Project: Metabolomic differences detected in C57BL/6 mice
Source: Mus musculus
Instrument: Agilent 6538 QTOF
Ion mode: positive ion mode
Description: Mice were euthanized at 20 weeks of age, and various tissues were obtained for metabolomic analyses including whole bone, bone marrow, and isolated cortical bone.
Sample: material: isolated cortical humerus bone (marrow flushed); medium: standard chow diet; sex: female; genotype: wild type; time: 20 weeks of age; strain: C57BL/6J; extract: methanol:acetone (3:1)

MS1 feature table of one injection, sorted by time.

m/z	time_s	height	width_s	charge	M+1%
473.193	130	4.0e3	22	-	-
438.187	130	3.0e3	29	-	-
359.229	130	2.7e3	35	-	-
575.908	130	2.7e3	16	-	-
634.865	130	2.6e3	12	-	-
344.209	130	2.6e3	26	-	-
332.065	130	1.8e3	11	-	-
351.024	130	1.5e3	14	-	-
906.817	130	1.4e3	7	-	-
546.344	130	1.4e3	16	-	-
703.911	130	1.4e3	8	-	-
891.888	130	1.3e3	10	-	-
216.918	131	7.4e3	45	-	-
908.642	131	6.4e3	29	1	62
286.305	131	5.3e3	30	1	22
294.938	131	4.1e3	15	-	-
566.880	131	3.1e3	15	-	-
643.897	131	2.4e3	15	-	-
507.919	131	2.3e3	18	-	-
428.364	131	2.3e3	16	-	-
256.957	131	2.1e3	45	-	-
345.210	131	1.7e3	11	-	-
472.898	131	1.7e3	8	-	-
252.224	131	1.5e3	35	-	-
1001.549	131	1.2e3	7	-	-
200.950	132	2.8e3	19	-	-
439.936	132	2.3e3	22	-	-
491.924	132	1.8e3	11	-	-
445.270	132	1.7e3	12	-	-
279.078	132	1.7e3	40	-	-
369.880	132	1.6e3	18	-	-
850.666	132	1.6e3	12	-	-
1035.593	132	1.2e3	12	-	-
597.302	134	8.2e3	16	1	23
451.803	134	4.4e3	10	-	-
452.210	134	4.1e3	19	-	-
240.963	134	3.0e3	23	-	-
881.610	134	2.7e3	30	-	-
711.878	134	2.1e3	16	-	-
363.195	134	2.1e3	14	-	-
243.285	134	1.8e3	16	-	-
888.575	134	1.8e3	25	-	-
923.802	134	1.7e3	8	-	-
165.009	134	1.6e3	16	-	-
626.385	134	1.6e3	14	-	-
932.827	134	1.5e3	7	-	-
118.968	134	1.2e3	11	-	-
453.786	135	5.8e3	19	-	-
371.943	135	5.2e3	11	-	-
957.526	135	4.3e3	5	1	37
668.583	135	3.1e3	14	-	-
308.163	135	3.1e3	15	-	-
429.783	135	2.9e3	16	-	-
456.926	135	2.6e3	20	-	-
461.913	135	1.9e3	11	-	-
140.103	135	1.9e3	25	-	-
576.902	135	1.8e3	12	-	-
421.232	135	1.3e3	22	-	-
529.294	137	4.4e3	10	-	-
303.959	137	4.2e3	18	-	-
182.113	137	4.1e3	29	-	-
677.868	137	2.0e3	10	-	-
974.517	137	1.9e3	5	-	-
274.271	137	1.7e3	16	-	-
886.823	137	1.4e3	8	-	-
388.935	138	3.0e3	16	-	-
467.799	138	2.4e3	19	-	-
609.888	138	2.0e3	12	-	-
257.951	138	1.9e3	8	-	-
225.029	138	1.9e3	12	-	-
447.283	138	1.5e3	22	-	-
592.112	138	1.3e3	8	-	-
379.188	139	4.2e3	15	-	-
560.497	139	3.1e3	26	-	-
318.884	139	2.7e3	15	-	-
524.911	139	2.3e3	10	-	-
119.123	139	2.2e3	37	-	-
453.157	139	1.8e3	11	-	-
796.857	139	1.6e3	11	-	-
881.833	139	1.3e3	18	-	-
992.608	141	2.9e3	30	-	-
933.832	141	1.7e3	14	-	-
745.864	141	1.6e3	15	-	-
514.303	141	1.4e3	8	-	-
541.898	141	1.2e3	11	-	-
762.847	141	1.2e3	12	-	-
847.839	141	1.2e3	10	-	-
439.141	142	5.1e3	52	-	-
641.331	142	4.7e3	15	-	-
517.218	142	3.2e3	18	-	-
116.988	142	2.9e3	25	-	-
132.099	142	2.8e3	35	-	-
518.833	142	2.6e3	19	-	-
165.135	142	2.2e3	38	-	-
101.114	142	2.1e3	26	-	-
966.806	142	1.9e3	10	-	-
813.842	142	1.9e3	12	-	-
185.958	142	1.5e3	20	-	-
592.103	142	1.3e3	15	-	-
1017.801	142	1.2e3	14	-	-
1034.795	142	1.2e3	10	-	-
511.830	143	7.6e3	23	2	53
362.917	143	4.9e3	18	-	-
1000.668	143	3.0e3	23	-	-
421.896	143	2.4e3	22	-	-
467.287	143	2.4e3	12	-	-
567.294	143	2.2e3	23	-	-
492.295	143	2.0e3	10	-	-
573.840	143	1.8e3	12	-	-
510.839	143	1.6e3	11	-	-
360.357	143	1.5e3	11	-	-
468.295	143	1.4e3	18	-	-
233.061	145	4.6e3	20	-	-
287.961	145	2.9e3	22	-	-
510.344	145	2.8e3	7	-	-
518.334	145	2.3e3	14	-	-
508.915	145	2.1e3	20	-	-
642.327	145	2.0e3	10	-	-
1001.551	145	1.9e3	7	-	-
522.849	145	1.6e3	12	-	-
482.811	145	1.6e3	25	-	-
300.283	145	1.4e3	12	-	-
949.821	145	1.4e3	16	-	-
705.573	145	1.3e3	19	-	-
1066.726	145	1.2e3	10	-	-
280.259	145	1.2e3	12	-	-
489.813	146	8.4e3	27	2	60
532.877	146	8.4e3	30	-	-
928.609	146	7.5e3	30	-	-
872.805	146	5.2e3	16	-	-
949.537	146	3.4e3	14	1	56
551.305	146	3.4e3	25	2	85
466.318	146	2.1e3	20	-	-
947.762	146	1.9e3	15	-	-
259.086	146	1.8e3	14	-	-
625.854	146	1.7e3	15	-	-
983.803	146	1.3e3	7	-	-
487.829	147	7.2e3	20	2	54
379.913	147	7.2e3	37	-	-
889.797	147	5.6e3	30	-	-
804.819	147	5.4e3	33	-	-
670.599	147	3.6e3	23	-	-
952.667	147	3.2e3	15	1	57
478.906	147	2.7e3	10	-	-
127.122	147	2.7e3	15	-	-
1161.739	147	2.6e3	12	-	-
1212.722	147	2.3e3	16	-	-
189.067	147	2.3e3	15	-	-
287.967	147	2.1e3	15	-	-
607.820	147	1.8e3	19	-	-
811.789	147	1.7e3	12	-	-
726.802	147	1.7e3	14	-	-
353.910	147	1.5e3	20	-	-
438.886	147	1.4e3	15	-	-
953.552	147	1.4e3	16	-	-
915.813	147	1.3e3	14	-	-
600.860	149	8.3e3	30	-	-
838.804	149	6.4e3	22	-	-
311.923	149	6.4e3	30	-	-
880.609	149	5.3e3	27	-	-
991.772	149	4.5e3	18	-	-
1025.770	149	3.6e3	20	-	-
506.877	149	2.1e3	16	-	-
519.332	149	2.0e3	12	-	-
471.847	149	2.0e3	20	-	-
896.759	149	1.6e3	12	-	-
1365.674	149	1.5e3	10	-	-
407.217	149	1.3e3	5	-	-
403.863	149	1.1e3	8	-	-
192.941	150	8.3e3	11	-	-
702.831	150	7.6e3	16	-	-
770.812	150	7.5e3	18	-	-
753.826	150	7.1e3	25	-	-
906.789	150	5.8e3	25	-	-
821.808	150	5.7e3	27	-	-
282.277	150	5.0e3	37	-	-
242.283	150	4.4e3	8	-	-
268.257	150	4.1e3	20	-	-
1042.759	150	3.6e3	23	-	-
901.538	150	3.4e3	10	1	52
465.815	150	3.4e3	23	-	-
1093.751	150	3.4e3	23	-	-
456.138	150	3.4e3	8	-	-
1127.735	150	3.2e3	14	-	-
127.118	150	2.8e3	22	-	-
1229.713	150	2.5e3	12	-	-
1195.722	150	2.5e3	20	-	-
196.128	150	2.2e3	49	-	-
1280.697	150	2.0e3	11	-	-
1263.713	150	1.9e3	26	-	-
233.911	150	1.7e3	23	-	-
1433.665	150	1.7e3	8	-	-
830.836	150	1.5e3	12	-	-
685.842	152	8.8e3	20	-	-
634.839	152	8.8e3	12	-	-
566.855	152	8.2e3	10	-	-
328.917	152	7.7e3	16	-	-
345.902	152	7.7e3	15	-	-
498.868	152	6.5e3	11	-	-
668.844	152	6.4e3	33	-	-
855.791	152	6.0e3	10	-	-
923.782	152	5.8e3	14	-	-
277.917	152	5.4e3	11	-	-
430.880	152	4.9e3	5	-	-
1008.759	152	4.0e3	14	-	-
1059.752	152	3.3e3	16	-	-
685.350	152	2.9e3	14	-	-
1144.729	152	2.9e3	10	-	-
539.836	152	2.4e3	25	-	-
310.303	152	2.3e3	25	-	-
113.105	152	2.3e3	18	-	-
254.244	152	2.3e3	54	-	-
1399.679	152	2.1e3	10	-	-
163.125	152	1.9e3	14	-	-
1297.691	152	1.8e3	7	-	-
369.419	152	1.8e3	11	-	-
591.849	152	1.7e3	11	-	-
154.082	152	1.6e3	15	-	-
1450.661	152	1.5e3	8	-	-
1467.656	152	1.4e3	14	-	-
554.863	152	1.4e3	10	-	-
845.764	152	1.3e3	7	-	-
396.904	153	8.8e3	26	-	-
974.780	153	4.3e3	23	-	-
1110.748	153	3.2e3	22	-	-
462.264	153	3.1e3	8	-	-
193.159	153	2.8e3	30	-	-
296.289	153	2.3e3	117	-	-
760.783	153	2.2e3	10	-	-
297.974	153	2.0e3	31	-	-
112.072	153	2.0e3	18	-	-
1501.653	153	1.5e3	10	-	-
617.850	154	8.8e3	25	-	-
957.784	154	4.1e3	27	-	-
540.846	154	3.6e3	10	2	54
1178.733	154	2.7e3	20	-	-
1331.699	154	1.8e3	5	-	-
1075.732	154	1.4e3	8	-	-
991.605	156	5.1e3	30	-	-
532.355	156	4.5e3	10	-	-
1076.762	156	2.6e3	8	-	-
1035.632	156	2.2e3	25	1	52
146.978	156	2.1e3	22	-	-
675.805	156	1.9e3	23	-	-
561.239	156	1.7e3	15	-	-
1382.690	156	1.7e3	18	-	-
930.764	156	1.7e3	19	-	-
931.794	156	1.4e3	14	-	-
633.823	156	1.2e3	11	-	-
539.262	157	6.4e3	22	-	-
736.831	157	5.9e3	35	-	-
131.959	157	5.6e3	89	-	-
504.820	157	4.4e3	11	2	50
533.840	157	4.1e3	12	2	76
240.230	157	2.8e3	14	-	-
540.353	157	2.8e3	23	-	-
1127.754	157	2.5e3	7	-	-
423.211	157	2.4e3	19	-	-
421.903	157	2.2e3	12	-	-
1246.711	157	2.2e3	12	-	-
710.839	157	2.1e3	10	-	-
905.776	157	1.9e3	19	-	-
319.953	157	1.8e3	16	-	-
126.973	157	1.8e3	11	-	-
990.748	157	1.7e3	14	-	-
752.814	157	1.7e3	11	-	-
964.748	157	1.7e3	10	-	-
684.822	157	1.7e3	19	-	-
1058.746	157	1.7e3	16	-	-
862.781	157	1.5e3	22	-	-
914.800	157	1.4e3	11	-	-
999.773	157	1.4e3	16	-	-
515.882	158	7.4e3	35	-	-
1021.617	158	6.7e3	23	1	52
583.873	158	6.3e3	12	-	-
212.997	158	6.1e3	18	-	-
509.276	158	5.7e3	12	-	-
979.596	158	4.6e3	25	-	-
787.831	158	4.2e3	8	-	-
396.211	158	4.0e3	12	-	-
972.633	158	3.9e3	11	-	-
144.977	158	3.6e3	34	-	-
940.791	158	3.4e3	8	-	-
489.882	158	3.3e3	11	-	-
518.334	158	3.1e3	10	2	92
156.135	158	3.1e3	30	-	-
642.847	158	2.9e3	25	-	-
574.865	158	2.6e3	30	-	-
778.827	158	2.4e3	20	-	-
590.835	158	2.4e3	30	-	-
437.867	158	2.3e3	14	-	-
556.298	158	2.0e3	14	-	-
888.783	158	1.9e3	12	-	-
512.830	158	1.8e3	20	-	-
490.306	158	1.7e3	16	-	-
369.880	158	1.6e3	10	-	-
897.806	158	1.5e3	8	-	-
998.763	158	1.3e3	7	-	-
1151.717	158	1.2e3	8	-	-
362.924	160	7.6e3	10	-	-
200.950	160	6.8e3	16	-	-
651.855	160	5.7e3	10	-	-
719.843	160	4.6e3	8	-	-
573.315	160	3.7e3	27	-	-
336.925	160	2.8e3	12	-	-
489.298	160	2.7e3	23	-	-
573.840	160	2.6e3	11	-	-
820.792	160	2.5e3	14	-	-
465.297	160	2.3e3	16	-	-
387.941	160	2.2e3	16	-	-
599.846	160	2.1e3	11	-	-
973.756	160	2.1e3	12	-	-
370.951	160	2.1e3	7	-	-
658.817	160	2.0e3	35	-	-
111.088	160	2.0e3	14	-	-
709.819	160	2.0e3	12	-	-
1024.759	160	1.9e3	10	-	-
555.232	160	1.8e3	10	-	-
846.808	160	1.7e3	10	-	-
1092.749	160	1.6e3	5	-	-
420.882	160	1.6e3	11	-	-
1041.752	160	1.6e3	14	-	-
114.088	160	1.4e3	10	-	-
430.908	161	8.3e3	10	-	-
509.841	161	4.7e3	23	-	-
566.880	161	3.8e3	7	-	-
557.874	161	3.2e3	15	-	-
116.106	161	2.8e3	49	-	-
133.956	161	2.5e3	42	-	-
777.808	161	1.9e3	7	-	-
158.149	161	1.9e3	33	-	-
956.770	161	1.8e3	19	-	-
101.058	161	1.6e3	14	-	-
667.828	161	1.5e3	10	-	-
627.901	161	1.5e3	11	-	-
845.796	161	1.4e3	8	-	-
242.922	162	7.5e3	14	-	-
338.964	162	6.1e3	8	-	-
924.636	162	4.2e3	15	1	63
302.965	162	3.2e3	16	-	-
485.781	162	2.7e3	12	-	-
492.264	162	2.5e3	7	-	-
905.510	162	2.1e3	7	1	65
997.574	162	1.5e3	7	-	-
407.014	164	3.8e3	8	-	-
461.188	164	3.0e3	11	-	-
146.115	164	3.0e3	20	-	-
975.624	164	2.4e3	20	-	-
229.149	164	1.9e3	84	-	-
690.897	164	1.7e3	8	-	-
454.164	164	1.5e3	5	-	-
741.890	164	1.5e3	7	-	-
871.794	164	1.4e3	10	-	-
669.969	165	2.6e3	8	-	-
463.873	165	2.6e3	20	-	-
537.930	165	2.5e3	8	-	-
601.986	165	2.3e3	7	-	-
539.052	165	2.2e3	10	-	-
491.924	165	1.7e3	11	-	-
517.004	165	1.6e3	5	-	-
962.836	165	1.4e3	5	-	-
446.879	165	1.2e3	8	-	-
583.285	167	5.3e3	20	-	-
554.364	167	4.3e3	14	-	-
466.010	167	3.5e3	12	-	-
550.987	167	2.6e3	14	-	-
534.001	167	2.6e3	10	-	-
769.798	167	1.9e3	20	-	-
729.382	167	1.7e3	10	-	-
471.062	167	1.7e3	8	-	-
843.862	167	1.1e3	5	-	-
526.833	168	6.5e3	10	2	57
481.879	168	2.6e3	7	-	-
333.969	168	2.4e3	16	-	-
618.974	168	2.2e3	10	-	-
571.909	168	2.1e3	8	-	-
1023.620	168	1.5e3	19	-	-
595.833	168	1.4e3	20	-	-
556.044	168	1.4e3	10	-	-
550.620	168	1.3e3	8	-	-
548.842	169	6.2e3	16	-	-
132.075	169	5.7e3	22	-	-
562.360	169	3.4e3	27	2	104
192.941	169	2.7e3	18	-	-
464.997	169	2.6e3	8	-	-
345.902	169	2.4e3	22	-	-
332.953	169	2.3e3	15	-	-
534.821	169	2.2e3	8	-	-
633.823	169	2.1e3	10	-	-
567.974	169	2.1e3	14	-	-
641.014	169	1.4e3	10	-	-
350.959	169	1.2e3	7	-	-
454.861	169	1.2e3	8	-	-
503.922	169	1.2e3	5	-	-
537.293	171	8.7e3	12	2	68
335.165	171	2.2e3	12	-	-
276.904	171	2.1e3	18	-	-
578.331	171	1.7e3	11	-	-
557.332	171	1.6e3	12	-	-
418.944	171	1.6e3	10	-	-
